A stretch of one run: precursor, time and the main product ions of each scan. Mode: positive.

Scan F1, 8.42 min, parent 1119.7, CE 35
MZ	RA
1101.6	100

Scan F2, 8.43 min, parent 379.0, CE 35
MZ	RA
310.0	28
311.0	100

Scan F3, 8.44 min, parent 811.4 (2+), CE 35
MZ	RA
666.1	11
680.1	48
681.0	12
722.8	15
736.7	100
737.5	16
788.3	17
793.6	10
1164.5	13
1165.6	14

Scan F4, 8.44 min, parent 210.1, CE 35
MZ	RA
175.0	6
192.9	100

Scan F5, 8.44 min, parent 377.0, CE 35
MZ	RA
308.0	33
309.0	100

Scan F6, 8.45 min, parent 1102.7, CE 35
MZ	RA
485.2	21
486.2	19
647.3	31
648.3	19
665.2	100
666.2	65
1043.5	15
1044.5	19
1083.6	17
1084.5	35

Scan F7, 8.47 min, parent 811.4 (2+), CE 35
MZ	RA
666.1	17
679.8	23
680.4	51
722.7	16
736.5	68
737.2	100
788.6	28
793.6	11
1164.6	18
1165.5	22

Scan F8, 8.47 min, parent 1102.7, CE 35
MZ	RA
485.3	20
486.3	23
647.3	30
648.4	24
665.3	100
666.3	90
892.5	16
1044.4	21
1083.8	19
1084.6	46

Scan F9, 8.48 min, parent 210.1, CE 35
MZ	RA
175.0	6
192.9	100

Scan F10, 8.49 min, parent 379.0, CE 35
MZ	RA
310.0	31
311.0	100

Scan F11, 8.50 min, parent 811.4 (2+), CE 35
MZ	RA
666.5	9
680.1	51
681.2	10
722.7	9
736.7	100
737.5	22
788.2	15
801.8	7
1164.6	11
1165.6	14

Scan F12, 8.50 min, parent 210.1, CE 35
MZ	RA
175.0	6
192.9	100

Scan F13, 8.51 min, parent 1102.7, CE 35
MZ	RA
485.3	18
486.2	20
647.3	35
648.3	24
665.2	100
666.3	63
892.3	11
1044.5	17
1083.6	22
1084.7	29

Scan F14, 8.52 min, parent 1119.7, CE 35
MZ	RA
826.0	30
1061.7	24
1119.9	100

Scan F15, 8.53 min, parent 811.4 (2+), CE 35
MZ	RA
666.4	10
680.2	48
681.0	17
722.8	10
736.8	100
737.5	33
788.3	20
793.5	10
1164.5	8
1165.5	18

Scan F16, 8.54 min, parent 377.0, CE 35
MZ	RA
308.1	38
309.0	100

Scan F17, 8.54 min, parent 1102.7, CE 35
MZ	RA
485.4	20
486.2	24
607.3	9
647.3	24
648.3	21
665.2	85
666.3	100
892.5	11
1044.5	19
1084.6	42

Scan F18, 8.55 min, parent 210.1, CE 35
MZ	RA
175.0	7
192.9	100

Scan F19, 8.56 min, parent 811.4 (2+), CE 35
MZ	RA
666.2	13
680.3	61
681.0	9
722.8	10
736.7	100
737.4	22
788.4	22
1164.5	13
1165.5	15
1222.5	10

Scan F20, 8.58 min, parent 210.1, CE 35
MZ	RA
175.0	6
192.9	100

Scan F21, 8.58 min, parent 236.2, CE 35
MZ	RA
86.1	100
87.2	59
151.2	3
166.2	34

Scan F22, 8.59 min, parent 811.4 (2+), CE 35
MZ	RA
680.1	54
681.0	11
722.7	12
736.6	100
737.5	20
788.4	9
793.2	7
1066.6	7
1164.5	13
1165.5	13

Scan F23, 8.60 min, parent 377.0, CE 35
MZ	RA
308.0	33
309.0	100

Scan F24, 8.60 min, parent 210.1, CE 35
MZ	RA
175.0	6
192.9	100

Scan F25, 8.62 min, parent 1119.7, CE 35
MZ	RA
890.4	100
1061.7	63

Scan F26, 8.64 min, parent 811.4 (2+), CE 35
MZ	RA
666.5	11
680.2	56
681.0	18
722.8	15
736.7	100
737.5	33
788.2	15
794.1	9
1164.4	11
1165.5	15

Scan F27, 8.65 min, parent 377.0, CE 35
MZ	RA
307.9	30
309.0	100

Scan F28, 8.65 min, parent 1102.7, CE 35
MZ	RA
485.3	26
486.3	16
647.3	30
648.4	17
665.3	100
666.3	72
1043.5	11
1044.5	17
1083.5	15
1084.5	27

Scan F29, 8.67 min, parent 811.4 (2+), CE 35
MZ	RA
666.2	8
680.2	50
680.9	10
723.1	13
736.7	100
737.4	21
788.3	14
1165.5	16
1166.6	9
1222.5	8

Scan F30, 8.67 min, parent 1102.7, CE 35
MZ	RA
485.3	25
486.3	21
647.3	28
648.2	31
665.3	92
666.3	100
892.4	18
1044.5	32
1083.7	16
1084.6	47

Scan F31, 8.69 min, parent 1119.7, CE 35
MZ	RA
876.0	100

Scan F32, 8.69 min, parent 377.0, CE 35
MZ	RA
308.0	30
309.0	100

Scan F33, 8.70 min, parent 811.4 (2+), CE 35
MZ	RA
666.2	11
680.2	46
680.9	11
722.9	14
736.8	100
737.4	17
788.3	19
789.0	10
1164.6	11
1165.6	16

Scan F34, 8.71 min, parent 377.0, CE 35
MZ	RA
308.0	30
309.1	100

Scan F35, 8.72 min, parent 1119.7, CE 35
MZ	RA
649.2	45
816.5	81
968.1	100

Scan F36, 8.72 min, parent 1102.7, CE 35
MZ	RA
485.3	22
486.3	22
607.3	10
647.3	33
648.4	24
665.3	100
666.4	81
1044.5	23
1083.5	18
1084.6	33

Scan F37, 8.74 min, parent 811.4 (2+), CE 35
MZ	RA
666.2	14
680.2	53
681.0	12
722.8	13
736.7	100
737.5	27
788.5	24
1066.5	8
1164.5	12
1165.5	17

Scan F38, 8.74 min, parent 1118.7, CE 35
MZ	RA
1090.7	100

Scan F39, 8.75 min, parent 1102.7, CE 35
MZ	RA
485.4	11
486.2	20
647.3	16
648.3	29
665.3	66
666.3	100
892.4	12
1044.0	20
1044.6	32
1084.6	61

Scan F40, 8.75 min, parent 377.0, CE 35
MZ	RA
308.0	27
309.0	100

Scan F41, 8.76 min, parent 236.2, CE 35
MZ	RA
86.1	100
87.2	57
151.2	3
166.1	28

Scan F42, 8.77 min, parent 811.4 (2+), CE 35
MZ	RA
666.2	12
680.1	51
681.0	12
723.0	9
736.6	100
737.5	18
788.1	19
1065.5	7
1164.6	17
1165.6	10

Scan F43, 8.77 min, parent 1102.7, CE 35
MZ	RA
485.3	27
486.3	25
647.3	30
648.3	27
665.3	100
666.3	83
892.4	16
1044.5	19
1083.6	13
1084.7	41

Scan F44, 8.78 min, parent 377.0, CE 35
MZ	RA
308.0	29
309.0	100

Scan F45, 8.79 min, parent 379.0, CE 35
MZ	RA
310.0	32
311.0	100

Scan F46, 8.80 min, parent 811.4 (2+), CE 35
MZ	RA
666.2	11
679.8	17
680.5	45
722.7	13
736.5	45
737.2	100
788.2	19
788.9	11
1164.6	12
1165.6	16

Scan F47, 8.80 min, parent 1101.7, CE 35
MZ	RA
339.2	6
485.3	18
486.2	8
607.4	12
647.3	30
665.3	100
892.5	8
970.5	6
1043.5	20
1083.5	30

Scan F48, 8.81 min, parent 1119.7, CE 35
MZ	RA
914.7	100

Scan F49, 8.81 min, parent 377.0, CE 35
MZ	RA
308.1	35
309.0	100

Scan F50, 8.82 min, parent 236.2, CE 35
MZ	RA
86.1	100
87.2	61
151.2	3
166.1	33

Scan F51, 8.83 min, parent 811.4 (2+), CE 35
MZ	RA
666.1	16
680.2	64
681.0	13
722.7	21
728.0	12
736.3	66
737.0	100
788.6	24
1164.5	18
1165.6	16

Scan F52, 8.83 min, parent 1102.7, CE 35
MZ	RA
485.3	23
486.2	23
647.2	29
648.3	40
665.3	98
666.3	100
1043.6	12
1044.5	24
1083.9	24
1084.8	42

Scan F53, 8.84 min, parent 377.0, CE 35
MZ	RA
308.0	32
309.0	100

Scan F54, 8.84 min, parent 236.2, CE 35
MZ	RA
86.1	100
87.2	58
151.2	3
166.1	28

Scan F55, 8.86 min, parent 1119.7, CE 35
MZ	RA
352.5	100

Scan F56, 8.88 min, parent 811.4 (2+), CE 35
MZ	RA
666.1	14
680.2	51
681.1	11
722.8	15
736.7	100
737.5	26
788.3	16
1066.5	8
1164.5	9
1165.6	16

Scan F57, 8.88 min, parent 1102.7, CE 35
MZ	RA
485.4	20
486.3	17
647.3	30
648.3	14
665.3	100
666.3	60
1043.5	17
1044.5	19
1083.5	21
1084.6	36

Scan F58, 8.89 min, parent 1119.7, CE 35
MZ	RA
810.3	100
888.1	62
948.4	62
962.5	9

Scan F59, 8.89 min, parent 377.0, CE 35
MZ	RA
308.0	30
309.1	100

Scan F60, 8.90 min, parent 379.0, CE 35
MZ	RA
310.0	30
311.0	100

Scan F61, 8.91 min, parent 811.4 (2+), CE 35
MZ	RA
666.1	14
679.8	23
680.5	34
723.1	9
736.7	100
737.5	27
788.6	19
1164.5	15
1165.6	12
1222.6	7

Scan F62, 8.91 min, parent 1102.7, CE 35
MZ	RA
485.4	20
486.4	20
647.2	28
648.3	25
665.3	100
666.3	86
892.4	16
1044.5	27
1083.7	12
1084.6	40

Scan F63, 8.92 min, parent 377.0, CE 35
MZ	RA
308.1	45
309.0	100

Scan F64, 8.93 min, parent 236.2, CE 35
MZ	RA
86.1	100
87.2	54
151.2	3
166.2	29

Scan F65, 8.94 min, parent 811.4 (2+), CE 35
MZ	RA
666.1	15
680.1	48
681.1	8
722.7	13
736.6	100
737.5	25
788.6	16
1065.5	8
1164.5	15
1165.6	13

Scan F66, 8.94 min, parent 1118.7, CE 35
MZ	RA
1100.7	100

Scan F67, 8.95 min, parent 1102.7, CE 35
MZ	RA
485.3	20
486.3	17
647.3	34
648.4	18
665.3	100
666.3	51
1043.4	14
1044.5	16
1083.5	22
1084.5	36

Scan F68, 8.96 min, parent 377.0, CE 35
MZ	RA
308.1	33
309.0	100

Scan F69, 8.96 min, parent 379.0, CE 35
MZ	RA
310.0	33
311.0	100

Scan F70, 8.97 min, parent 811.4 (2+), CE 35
MZ	RA
666.2	9
680.2	45
680.9	14
722.8	13
736.3	24
737.0	100
788.2	21
793.3	9
1164.5	10
1165.5	16

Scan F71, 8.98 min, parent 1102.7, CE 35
MZ	RA
485.3	24
486.3	16
647.3	30
648.4	19
665.2	100
666.3	68
892.4	11
1044.5	19
1083.8	14
1084.7	29

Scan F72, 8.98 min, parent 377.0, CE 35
MZ	RA
308.0	32
309.0	100

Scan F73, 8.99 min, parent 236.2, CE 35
MZ	RA
86.2	100
87.2	55
151.2	3
166.2	30

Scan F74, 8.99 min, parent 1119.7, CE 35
MZ	RA
787.8	100

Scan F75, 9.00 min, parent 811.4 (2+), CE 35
MZ	RA
666.6	12
679.8	22
680.5	43
722.7	13
736.7	100
737.4	28
787.9	9
788.8	15
1164.5	12
1165.6	15

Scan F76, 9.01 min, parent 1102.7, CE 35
MZ	RA
485.3	20
486.3	24
647.2	28
648.3	26
665.3	100
666.3	84
892.4	16
1044.3	15
1083.5	12
1084.5	47

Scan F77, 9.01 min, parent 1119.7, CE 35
MZ	RA
540.4	27
1032.6	100

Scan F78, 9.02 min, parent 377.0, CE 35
MZ	RA
308.0	32
309.0	100
359.1	2

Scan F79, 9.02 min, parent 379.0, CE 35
MZ	RA
310.1	38
311.0	100

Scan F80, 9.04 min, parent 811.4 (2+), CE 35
MZ	RA
666.1	13
679.8	21
680.5	32
722.7	10
736.7	100
737.4	20
788.6	12
1065.5	7
1164.5	12
1165.6	12

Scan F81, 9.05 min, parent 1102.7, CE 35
MZ	RA
485.2	22
486.3	14
647.3	25
648.4	20
665.3	100
666.3	57
1043.5	11
1044.4	20
1083.7	16
1084.6	29

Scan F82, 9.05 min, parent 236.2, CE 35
MZ	RA
86.1	100
87.1	63
166.1	39

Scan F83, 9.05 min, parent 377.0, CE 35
MZ	RA
308.0	30
309.0	100

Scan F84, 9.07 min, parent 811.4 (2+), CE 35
MZ	RA
666.5	8
680.1	44
681.0	9
723.1	12
736.6	100
737.5	20
788.2	19
1164.5	14
1165.5	13
1221.6	8

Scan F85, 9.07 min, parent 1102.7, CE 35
MZ	RA
485.3	25
486.2	19
647.2	30
648.3	25
665.2	100
666.2	97
892.4	12
1044.6	30
1083.6	13
1084.6	42

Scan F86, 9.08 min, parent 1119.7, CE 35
MZ	RA
373.2	16
1048.3	100
1091.8	13

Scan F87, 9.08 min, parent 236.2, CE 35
MZ	RA
86.2	100
87.2	57
151.1	2
166.1	33

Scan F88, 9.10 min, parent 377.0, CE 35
MZ	RA
308.0	31
309.0	100

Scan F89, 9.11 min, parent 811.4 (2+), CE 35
MZ	RA
666.2	16
680.2	48
681.0	11
722.9	12
736.7	100
737.5	33
788.3	17
793.6	9
1164.5	10
1165.5	16

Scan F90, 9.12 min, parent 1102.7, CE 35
MZ	RA
485.2	21
486.2	24
607.3	14
647.3	33
648.3	28
665.2	96
666.3	100
1044.3	26
1084.0	28
1084.6	40

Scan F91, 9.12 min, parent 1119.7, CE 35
MZ	RA
654.5	100

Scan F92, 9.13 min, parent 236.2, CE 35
MZ	RA
86.1	100
87.1	61
151.1	2
166.1	35

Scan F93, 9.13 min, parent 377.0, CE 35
MZ	RA
308.0	29
309.0	100

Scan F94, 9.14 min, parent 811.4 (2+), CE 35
MZ	RA
666.2	10
680.4	73
722.7	10
736.4	31
737.1	100
788.3	16
793.7	12
1164.7	10
1165.5	20
1222.6	9

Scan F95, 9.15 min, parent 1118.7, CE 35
MZ	RA
501.6	40
667.7	100
1081.3	27

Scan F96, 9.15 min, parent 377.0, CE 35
MZ	RA
308.0	31
309.0	100

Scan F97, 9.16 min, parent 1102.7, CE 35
MZ	RA
485.3	25
486.2	21
607.3	11
647.2	29
648.3	19
665.3	100
666.3	65
1044.5	20
1083.5	19
1084.6	36

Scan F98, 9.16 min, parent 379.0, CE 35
MZ	RA
310.0	37
311.0	100

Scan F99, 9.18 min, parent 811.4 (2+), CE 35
MZ	RA
666.4	11
680.3	47
722.9	8
736.8	100
737.5	20
788.5	20
793.9	9
1164.5	10
1165.6	12
1222.7	7

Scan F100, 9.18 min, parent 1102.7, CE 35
MZ	RA
485.2	23
486.3	19
647.2	27
648.4	33
665.3	100
666.4	96
892.5	11
1044.4	21
1083.5	13
1084.5	43

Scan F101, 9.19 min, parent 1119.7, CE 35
MZ	RA
1075.9	100

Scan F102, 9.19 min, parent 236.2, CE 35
MZ	RA
86.1	100
87.2	60
151.2	3
166.2	31

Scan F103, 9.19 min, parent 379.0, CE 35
MZ	RA
309.9	30
311.0	100

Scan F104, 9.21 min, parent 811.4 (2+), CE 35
MZ	RA
666.1	15
679.8	23
680.5	32
722.7	10
736.6	100
737.4	15
788.2	18
793.6	7
1164.5	14
1165.5	11

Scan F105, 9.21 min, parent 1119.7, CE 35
MZ	RA
945.5	100
974.3	55

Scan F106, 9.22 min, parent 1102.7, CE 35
MZ	RA
485.3	28
486.4	18
647.3	29
648.4	23
665.3	100
666.4	71
1043.4	13
1044.4	24
1083.5	15
1084.5	38

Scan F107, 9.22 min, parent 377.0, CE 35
MZ	RA
308.0	31
309.0	100

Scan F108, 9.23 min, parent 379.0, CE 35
MZ	RA
310.0	33
311.0	100

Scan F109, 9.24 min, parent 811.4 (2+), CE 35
MZ	RA
666.1	12
680.1	55
681.0	10
723.0	11
736.7	100
737.4	27
788.4	26
1066.5	8
1164.5	11
1165.5	15

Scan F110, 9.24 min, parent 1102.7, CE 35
MZ	RA
485.3	16
486.2	21
647.3	21
648.3	23
665.3	100
666.3	72
892.4	13
1044.4	20
1083.5	17
1084.6	33

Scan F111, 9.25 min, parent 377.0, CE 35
MZ	RA
308.1	39
309.0	100

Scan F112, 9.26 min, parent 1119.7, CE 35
MZ	RA
614.4	34
1092.5	100

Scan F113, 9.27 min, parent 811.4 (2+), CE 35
MZ	RA
666.3	9
680.4	47
722.9	16
736.9	100
788.5	18
793.7	9
1066.4	6
1164.7	6
1165.6	14
1222.7	10

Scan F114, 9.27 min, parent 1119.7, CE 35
MZ	RA
341.1	100

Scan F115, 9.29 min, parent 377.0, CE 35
MZ	RA
307.9	30
309.0	100

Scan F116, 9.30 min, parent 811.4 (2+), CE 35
MZ	RA
666.3	13
680.0	23
680.6	36
722.6	12
736.7	100
737.5	27
788.3	16
789.1	7
1164.6	12
1165.5	15

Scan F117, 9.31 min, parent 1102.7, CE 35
MZ	RA
485.3	13
486.2	14
647.3	25
648.3	22
665.3	100
666.3	80
892.4	11
1044.4	20
1083.9	21
1084.7	36

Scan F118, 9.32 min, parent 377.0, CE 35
MZ	RA
308.0	32
309.0	100
359.0	2

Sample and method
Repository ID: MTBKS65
